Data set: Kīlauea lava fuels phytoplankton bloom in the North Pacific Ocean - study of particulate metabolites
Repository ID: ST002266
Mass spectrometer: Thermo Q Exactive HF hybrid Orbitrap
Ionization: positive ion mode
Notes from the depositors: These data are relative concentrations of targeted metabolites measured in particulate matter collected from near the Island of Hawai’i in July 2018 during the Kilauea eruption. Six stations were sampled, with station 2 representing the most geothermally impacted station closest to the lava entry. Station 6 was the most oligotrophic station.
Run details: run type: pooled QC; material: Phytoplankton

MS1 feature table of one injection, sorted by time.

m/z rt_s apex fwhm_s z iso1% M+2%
389.1119 653 4.2e4 2 - - -
216.9832 653 3.3e4 5 - - -
222.5777 653 6.3e4 13 - - -
324.8430 654 8.6e4 54 - - -
114.0175 654 5.7e4 2 - - -
144.9940 654 4.6e4 4 - - -
160.0305 654 3.8e4 4 - - -
169.0087 654 5.9e4 2 - - -
143.5622 654 3.6e4 7 - - -
199.9880 654 8.0e5 20 - - -
303.8840 654 3.7e5 1 - - -
170.4694 654 1.8e5 3 - - -
494.8119 654 1.5e5 2 - - -
190.9827 654 1.4e5 2 - - -
535.8388 654 1.4e5 1 - - -
246.9545 654 1.2e5 5 - - -
254.9862 654 1.1e5 5 - - -
228.9332 654 1.0e5 3 - - -
302.8863 654 7.8e4 3 - - -
133.0329 654 7.1e4 4 - - -
131.0350 654 6.5e4 5 - - -
112.5198 654 5.6e4 6 - - -
90.0087 654 5.1e4 3 - - -
112.5193 654 3.5e4 8 - - -
181.1223 655 3.7e4 5 - - -
228.2323 655 4.0e4 10 - - -
199.0076 655 3.3e4 81 - - -
156.9907 656 4.7e5 9 - - -
111.5222 656 1.3e5 16 - - -
198.1854 656 3.3e4 30 - - -
232.1697 656 3.5e4 4 - - -
169.0087 656 5.4e4 2 - - -
122.5385 656 5.1e4 4 - - -
200.0127 656 3.7e4 9 - - -
90.0086 657 4.7e4 2 - - -
720.0194 657 3.7e4 8 - - -
111.0232 657 4.9e4 5 - - -
99.0141 657 4.2e4 4 - - -
98.0140 657 4.1e4 9 - - -
482.4055 657 3.3e4 4 - - -
